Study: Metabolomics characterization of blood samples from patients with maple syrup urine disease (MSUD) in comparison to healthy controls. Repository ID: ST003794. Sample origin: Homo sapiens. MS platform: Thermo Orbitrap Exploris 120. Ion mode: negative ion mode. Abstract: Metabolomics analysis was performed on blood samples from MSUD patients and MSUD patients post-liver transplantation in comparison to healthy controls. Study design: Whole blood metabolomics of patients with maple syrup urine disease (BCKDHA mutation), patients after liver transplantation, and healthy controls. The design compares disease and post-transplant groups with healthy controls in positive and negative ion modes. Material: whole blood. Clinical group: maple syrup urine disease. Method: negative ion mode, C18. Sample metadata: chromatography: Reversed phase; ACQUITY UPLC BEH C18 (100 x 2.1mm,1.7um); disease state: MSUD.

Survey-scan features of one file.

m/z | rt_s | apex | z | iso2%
218.0141 | 221 | 4.4e5 | - | -
262.0210 | 221 | 1.3e5 | - | -
233.0261 | 221 | 1.1e5 | - | -
298.9222 | 221 | 6.8e4 | - | -
261.0247 | 221 | 6.1e4 | - | -
203.0518 | 221 | 4.3e4 | - | -
231.0333 | 221 | 4.2e4 | - | -
78.9189 | 221 | 7.3e5 | - | -
189.0363 | 221 | 3.3e5 | - | -
187.0436 | 221 | 1.1e5 | - | -
232.0297 | 221 | 1.1e5 | - | -
206.0504 | 221 | 8.8e4 | - | -
522.2379 | 221 | 7.1e4 | - | -
133.0143 | 221 | 6.2e4 | - | -
291.0123 | 221 | 6.0e4 | - | -
247.0586 | 221 | 5.0e4 | - | -
263.0174 | 222 | 1.1e5 | - | -
103.0037 | 222 | 9.9e4 | - | -
318.8582 | 222 | 9.1e4 | - | -
514.6733 | 222 | 8.1e4 | 2 | -
189.0403 | 222 | 5.9e4 | - | -
172.0315 | 222 | 5.3e4 | - | -
216.9189 | 222 | 4.3e4 | - | -
340.8401 | 222 | 4.2e4 | - | -
217.0141 | 222 | 1.8e5 | - | -
290.0160 | 222 | 6.5e4 | - | -
158.9254 | 222 | 4.3e4 | - | -
204.9940 | 222 | 1.1e5 | - | -
202.9984 | 223 | 7.7e5 | - | -
202.0020 | 223 | 5.6e5 | 1 | -
247.0053 | 223 | 1.7e5 | - | -
223.0199 | 223 | 9.3e4 | - | -
177.0020 | 223 | 7.5e4 | - | -
246.0089 | 223 | 1.5e5 | - | -
216.0177 | 223 | 1.1e5 | - | -
245.0126 | 223 | 6.2e4 | - | -
88.9880 | 223 | 5.1e5 | 1 | -
201.0057 | 223 | 1.3e5 | - | -
203.9976 | 223 | 8.4e4 | - | -
113.0220 | 223 | 5.0e4 | - | -
274.9762 | 223 | 4.2e4 | - | -
114.9844 | 224 | 4.6e4 | - | -
215.9218 | 224 | 5.9e4 | - | -
130.0172 | 224 | 1.6e5 | - | -
246.9812 | 224 | 6.4e4 | - | -
345.0156 | 224 | 6.3e4 | - | -
305.0232 | 225 | 9.6e4 | - | -
230.8695 | 225 | 8.1e4 | - | -
217.0005 | 225 | 6.6e4 | - | -
78.9189 | 225 | 7.1e5 | - | -
218.9933 | 225 | 4.2e5 | - | -
232.0126 | 225 | 7.6e4 | - | -
202.9813 | 225 | 5.5e4 | - | -
144.0330 | 225 | 7.3e4 | - | -
175.0034 | 225 | 4.5e4 | - | -
217.9969 | 225 | 2.9e5 | - | -
200.8589 | 225 | 2.4e5 | - | -
162.0435 | 225 | 1.7e5 | - | -
233.0089 | 225 | 1.1e5 | - | -
96.9696 | 225 | 6.6e4 | - | -
201.8591 | 225 | 6.3e4 | - | -
131.0136 | 226 | 2.2e5 | - | -
148.0278 | 226 | 1.1e5 | - | -
328.9844 | 226 | 5.1e4 | - | -
163.0398 | 226 | 2.4e5 | - | -
387.0262 | 226 | 6.2e4 | - | -
263.0126 | 226 | 5.6e4 | - | -
116.9725 | 226 | 4.4e4 | - | -
262.9552 | 227 | 5.1e4 | - | -
78.9189 | 227 | 6.7e5 | - | -
149.0242 | 227 | 1.6e5 | - | -
126.9647 | 228 | 6.8e5 | - | -
99.0064 | 228 | 7.2e4 | - | -
78.9189 | 229 | 6.8e5 | - | -
93.0207 | 229 | 2.0e5 | - | -
159.9392 | 230 | 3.4e5 | - | -
203.9008 | 230 | 4.5e4 | - | -
206.9004 | 231 | 8.0e4 | - | -
116.9286 | 231 | 7.7e5 | - | -
119.0352 | 231 | 5.6e4 | - | -
204.8997 | 231 | 5.3e4 | - | -
126.9647 | 231 | 6.9e5 | - | -
80.9168 | 232 | 7.2e5 | - | -
78.9189 | 233 | 6.8e5 | - | -
159.9392 | 233 | 3.7e5 | - | -
117.9287 | 234 | 1.1e5 | - | -
80.9168 | 235 | 7.6e5 | - | -
127.0013 | 235 | 2.9e5 | - | -
78.9189 | 236 | 6.7e5 | - | -
162.8935 | 236 | 2.4e5 | - | -
93.0207 | 236 | 2.1e5 | - | -
117.9287 | 237 | 1.2e5 | - | -
78.9189 | 237 | 6.8e5 | - | -
158.8932 | 237 | 1.0e5 | - | -
160.9389 | 237 | 4.8e4 | - | -
216.8538 | 238 | 3.6e5 | - | -
206.9004 | 238 | 6.0e4 | - | -
80.9169 | 238 | 7.2e5 | - | -
160.8928 | 238 | 2.0e5 | - | -
78.9189 | 238 | 6.8e5 | - | -
80.9168 | 238 | 7.5e5 | - | -
160.0378 | 238 | 2.1e5 | - | -
78.9189 | 239 | 6.8e5 | - | -
161.8941 | 240 | 1.2e5 | - | -
262.8188 | 240 | 5.8e4 | - | -
117.9287 | 240 | 1.3e5 | - | -
78.9189 | 241 | 7.1e5 | - | -
216.8538 | 241 | 3.5e5 | - | -
66.0098 | 241 | 1.7e5 | - | -
206.9004 | 241 | 4.3e4 | - | -
160.0378 | 241 | 2.3e5 | - | -
160.8928 | 241 | 2.1e5 | - | -
159.8939 | 241 | 2.0e5 | - | -
158.8932 | 241 | 1.1e5 | - | -
204.9040 | 241 | 6.7e4 | - | -
238.8701 | 241 | 4.3e4 | - | -
126.9647 | 241 | 7.4e5 | - | -
259.8191 | 242 | 4.1e4 | - | -
162.8935 | 242 | 3.1e5 | - | -
164.8955 | 242 | 1.3e5 | - | -
240.8708 | 242 | 6.0e4 | - | -
160.0378 | 242 | 2.2e5 | - | -
160.8928 | 242 | 2.0e5 | - | -
162.8935 | 243 | 3.1e5 | - | -
256.8464 | 243 | 5.0e4 | - | -
237.8712 | 243 | 4.2e4 | - | -
126.9647 | 243 | 7.5e5 | - | -
89.0244 | 243 | 3.6e5 | - | -
93.0207 | 243 | 2.2e5 | - | -
117.9287 | 243 | 1.3e5 | - | -
161.0456 | 243 | 1.1e5 | - | -
80.9168 | 244 | 7.2e5 | - | -
78.9189 | 244 | 7.1e5 | - | -
160.8928 | 244 | 2.3e5 | - | -
161.8941 | 244 | 1.2e5 | - | -
202.9034 | 244 | 4.2e4 | - | -
206.9004 | 244 | 4.1e4 | - | -
130.9442 | 244 | 3.2e5 | - | -
156.8949 | 244 | 1.9e5 | - | -
66.0098 | 244 | 1.7e5 | - | -
166.9937 | 244 | 1.4e5 | - | -
117.9287 | 244 | 1.3e5 | - | -
80.9168 | 245 | 7.4e5 | - | -
141.0170 | 245 | 7.7e5 | - | -
126.9647 | 245 | 7.2e5 | - | -
127.0013 | 245 | 2.5e5 | - | -
66.0098 | 246 | 1.7e5 | - | -
162.8935 | 246 | 3.0e5 | - | -
134.8949 | 246 | 3.0e5 | - | -
166.9937 | 246 | 1.3e5 | 1 | -
158.8932 | 246 | 1.2e5 | - | -
126.9647 | 246 | 7.3e5 | - | -
78.9189 | 246 | 6.9e5 | - | -
93.0207 | 247 | 2.2e5 | - | -
117.9287 | 247 | 1.3e5 | - | -
127.0013 | 247 | 2.5e5 | - | -
80.9168 | 247 | 7.3e5 | - | -
126.9647 | 248 | 7.1e5 | - | -
162.8935 | 248 | 2.9e5 | - | -
159.9392 | 248 | 2.9e5 | - | -
161.0456 | 248 | 1.1e5 | - | -
134.8947 | 249 | 3.3e5 | - | -
166.9937 | 249 | 1.4e5 | - | -
160.0378 | 249 | 2.2e5 | - | -
117.9287 | 249 | 1.4e5 | - | -
141.0170 | 250 | 7.1e5 | - | -
234.9759 | 250 | 4.0e5 | - | -
127.0013 | 250 | 2.4e5 | - | -
78.9189 | 250 | 6.9e5 | - | -
166.9937 | 251 | 1.3e5 | - | -
130.9442 | 251 | 2.8e5 | - | -
80.9168 | 252 | 7.5e5 | - | -
121.0296 | 252 | 5.0e4 | - | -
127.0013 | 252 | 2.5e5 | - | -
117.9287 | 252 | 1.5e5 | - | -
78.9189 | 253 | 7.1e5 | - | -
235.9737 | 253 | 6.2e5 | - | -
161.9136 | 253 | 8.6e4 | - | -
134.8949 | 254 | 2.6e5 | - | -
80.9168 | 254 | 7.4e5 | - | -
166.9937 | 254 | 1.3e5 | - | -
160.9390 | 254 | 4.0e4 | - | -
100.9336 | 254 | 2.6e5 | - | -
66.0098 | 254 | 1.7e5 | - | -
141.0170 | 255 | 7.0e5 | - | -
78.9189 | 255 | 7.0e5 | - | -
166.9937 | 255 | 1.2e5 | - | -
135.8948 | 255 | 4.1e4 | - | -
216.8538 | 255 | 3.5e5 | - | -
141.0170 | 256 | 6.7e5 | - | -
201.0256 | 256 | 2.0e5 | - | -
78.9189 | 256 | 7.0e5 | - | -
127.0013 | 256 | 2.3e5 | - | -
160.0378 | 257 | 2.3e5 | - | -
93.0207 | 257 | 2.1e5 | - | -
134.8949 | 257 | 3.1e5 | - | -
118.0159 | 257 | 8.8e4 | - | -
234.9758 | 258 | 7.2e5 | - | -
161.0456 | 258 | 1.2e5 | - | -
156.8949 | 258 | 1.0e5 | - | -
127.0013 | 258 | 2.3e5 | - | -
124.0404 | 258 | 4.1e4 | - | -
100.9336 | 258 | 2.5e5 | - | -
130.9442 | 258 | 2.3e5 | - | -
117.9287 | 259 | 1.6e5 | - | -
78.9189 | 259 | 6.9e5 | - | -
89.0244 | 259 | 3.3e5 | - | -
126.9647 | 260 | 7.7e5 | - | -
93.0207 | 260 | 2.2e5 | - | -
166.9937 | 260 | 1.3e5 | - | -
158.9392 | 260 | 1.9e5 | - | -
161.0456 | 261 | 1.2e5 | - | -
126.9647 | 261 | 7.4e5 | - | -
127.0013 | 261 | 2.3e5 | - | -
160.0378 | 261 | 2.3e5 | - | -
161.9136 | 261 | 6.2e4 | - | -
217.0031 | 261 | 4.6e5 | - | -
118.0159 | 261 | 7.9e4 | - | -
126.9647 | 262 | 7.7e5 | - | -
159.9392 | 262 | 2.9e5 | - | -
118.9269 | 262 | 4.8e4 | - | -
93.0207 | 262 | 2.2e5 | - | -
166.9937 | 262 | 1.3e5 | - | -
117.9287 | 262 | 1.9e5 | - | -
78.9189 | 262 | 7.2e5 | - | -
114.9341 | 262 | 8.3e4 | - | -
158.9392 | 263 | 2.1e5 | - | -
141.0170 | 263 | 6.5e5 | - | -
134.8947 | 263 | 2.8e5 | - | -
161.0218 | 263 | 1.0e5 | 1 | -
78.9189 | 263 | 7.3e5 | - | -
66.0098 | 263 | 1.7e5 | - | -
100.9336 | 264 | 2.2e5 | - | -
117.9287 | 264 | 2.0e5 | - | -
78.9189 | 265 | 7.5e5 | - | -
80.9168 | 265 | 7.7e5 | - | -
141.0170 | 265 | 6.1e5 | - | -
127.0013 | 265 | 2.2e5 | - | -
78.9189 | 265 | 7.0e5 | - | -
217.0031 | 265 | 6.1e5 | - | -
80.9168 | 266 | 7.7e5 | - | -
78.9189 | 266 | 6.9e5 | - | -
160.0378 | 267 | 2.3e5 | - | -
100.9336 | 267 | 2.0e5 | - | -
80.9168 | 267 | 7.4e5 | - | -
166.9937 | 267 | 1.2e5 | - | -
93.0207 | 268 | 2.3e5 | - | -
217.0031 | 268 | 6.4e5 | - | -
141.0170 | 268 | 6.2e5 | - | -
130.9442 | 268 | 1.7e5 | - | -
118.0159 | 268 | 8.6e4 | - | -
118.9269 | 268 | 5.3e4 | - | -
166.9937 | 268 | 1.3e5 | - | -
141.0169 | 269 | 6.1e5 | - | -
158.9392 | 269 | 2.3e5 | - | -
100.9336 | 269 | 2.1e5 | - | -
114.9341 | 269 | 1.0e5 | - | -
89.0244 | 270 | 3.2e5 | - | -
159.9392 | 270 | 3.0e5 | - | -
130.9442 | 271 | 1.5e5 | - | -
100.9336 | 271 | 2.0e5 | - | -
160.0378 | 271 | 2.3e5 | - | -
80.9168 | 271 | 7.7e5 | - | -
217.0030 | 271 | 7.2e5 | - | -
141.0170 | 271 | 6.1e5 | - | -
66.0098 | 271 | 1.8e5 | - | -
100.9336 | 272 | 2.2e5 | - | -
166.9937 | 272 | 1.3e5 | - | -
217.0030 | 272 | 7.4e5 | - | -
78.9189 | 272 | 7.2e5 | - | -
118.9269 | 272 | 6.1e4 | - | -
158.9391 | 273 | 2.6e5 | - | -
161.0456 | 273 | 1.2e5 | - | -
160.0378 | 273 | 2.5e5 | - | -
216.8538 | 273 | 5.4e5 | - | -
177.9682 | 273 | 4.6e5 | - | -
127.0013 | 273 | 2.2e5 | - | -
202.9874 | 274 | 2.6e5 | - | -
161.0217 | 274 | 1.1e5 | - | -
117.9287 | 274 | 2.5e5 | - | -
141.0170 | 274 | 5.8e5 | - | -
159.9392 | 274 | 3.2e5 | - | -
118.0159 | 274 | 7.6e4 | - | -
126.9647 | 275 | 7.7e5 | - | -
93.0207 | 276 | 2.3e5 | - | -
114.9341 | 276 | 1.2e5 | - | -
134.8949 | 276 | 2.0e5 | - | -
160.0378 | 276 | 2.2e5 | - | -
141.0170 | 277 | 6.0e5 | - | -
66.0098 | 277 | 1.9e5 | - | -
146.0346 | 277 | 9.2e4 | - | -
93.0207 | 277 | 2.4e5 | - | -
78.9189 | 278 | 7.1e5 | - | -
216.8538 | 278 | 6.2e5 | - | -
159.9392 | 278 | 3.4e5 | - | -
126.9647 | 278 | 7.8e5 | - | -
177.9682 | 279 | 5.4e5 | - | -
130.9442 | 279 | 1.2e5 | - | -
80.9168 | 279 | 7.6e5 | - | -
141.0170 | 279 | 5.9e5 | - | -
127.0013 | 279 | 2.2e5 | - | -
93.0207 | 279 | 2.4e5 | 1 | -
160.8927 | 279 | 6.6e4 | - | -
160.0377 | 279 | 2.2e5 | - | -
114.9341 | 279 | 1.2e5 | - | -
176.9501 | 280 | 8.6e4 | - | -
159.9392 | 280 | 3.2e5 | - | -
100.9336 | 281 | 2.0e5 | - | -
177.9682 | 281 | 6.1e5 | - | -
158.9392 | 281 | 3.3e5 | - | -
127.0013 | 281 | 2.1e5 | - | -
161.9357 | 281 | 1.5e5 | - | -
161.0218 | 281 | 1.0e5 | - | -
141.0169 | 282 | 6.2e5 | - | -
160.0378 | 282 | 2.3e5 | - | -
117.9287 | 282 | 2.9e5 | - | -
160.8928 | 282 | 7.4e4 | - | -
124.0404 | 282 | 4.3e4 | - | -
78.9189 | 282 | 7.3e5 | - | -
161.9356 | 282 | 1.3e5 | - | -
216.8538 | 283 | 6.2e5 | - | -
100.9336 | 283 | 2.1e5 | - | -
177.9682 | 283 | 6.3e5 | - | -
120.0316 | 283 | 4.5e5 | - | -
93.0207 | 283 | 2.2e5 | - | -
80.9168 | 283 | 7.7e5 | - | -
89.0244 | 284 | 3.2e5 | - | -
114.9341 | 284 | 1.4e5 | - | -
118.0159 | 284 | 8.7e4 | - | -
160.9390 | 284 | 6.0e4 | - | -
93.0207 | 284 | 2.3e5 | - | -
160.0377 | 285 | 2.4e5 | - | -
66.0098 | 285 | 1.7e5 | - | -
161.0456 | 285 | 1.2e5 | - | -
166.9937 | 285 | 1.2e5 | - | -
159.9392 | 285 | 3.4e5 | - | -
127.0013 | 285 | 2.0e5 | - | -
141.0170 | 285 | 5.8e5 | - | -
100.9336 | 285 | 2.1e5 | - | -
80.9168 | 286 | 7.1e5 | - | -
93.0207 | 286 | 2.2e5 | 1 | -
100.9336 | 286 | 1.9e5 | - | -
166.9937 | 286 | 1.2e5 | - | -
216.8538 | 287 | 6.8e5 | - | -
127.0013 | 287 | 2.0e5 | - | -
121.0156 | 287 | 1.2e5 | - | -
146.0346 | 287 | 9.6e4 | - | -
176.9501 | 287 | 8.9e4 | - | -
141.0169 | 287 | 6.3e5 | - | -
176.9703 | 288 | 1.1e5 | - | -
177.9682 | 288 | 7.3e5 | - | -
93.0207 | 289 | 2.3e5 | - | -
118.0159 | 289 | 8.1e4 | - | -
127.0013 | 289 | 2.1e5 | - | -
100.9336 | 289 | 2.1e5 | - | -
78.9189 | 290 | 7.2e5 | - | -
141.0169 | 290 | 5.8e5 | - | -
80.9168 | 291 | 7.6e5 | - | -
93.0207 | 291 | 2.3e5 | - | -
114.9341 | 291 | 1.4e5 | - | -
177.9682 | 291 | 7.4e5 | - | -
159.9392 | 292 | 3.5e5 | - | -
89.0244 | 293 | 3.0e5 | - | -
127.0013 | 293 | 2.2e5 | - | -
207.9424 | 293 | 5.5e4 | - | -
117.9287 | 294 | 3.1e5 | - | -
100.9336 | 294 | 2.2e5 | - | -
80.9168 | 294 | 7.3e5 | - | -
66.0098 | 295 | 1.9e5 | - | -
141.0169 | 295 | 5.5e5 | - | -
127.0013 | 295 | 2.1e5 | - | -
176.9501 | 295 | 1.1e5 | - | -
118.0159 | 295 | 9.4e4 | - | -
160.0378 | 295 | 2.2e5 | - | -
161.0218 | 295 | 1.1e5 | - | -
216.8538 | 296 | 7.2e5 | - | -
78.9189 | 296 | 7.3e5 | - | -
141.0170 | 297 | 5.7e5 | - | -
100.9336 | 297 | 2.2e5 | - | -
160.0377 | 299 | 2.4e5 | - | -
93.0207 | 299 | 2.2e5 | - | -
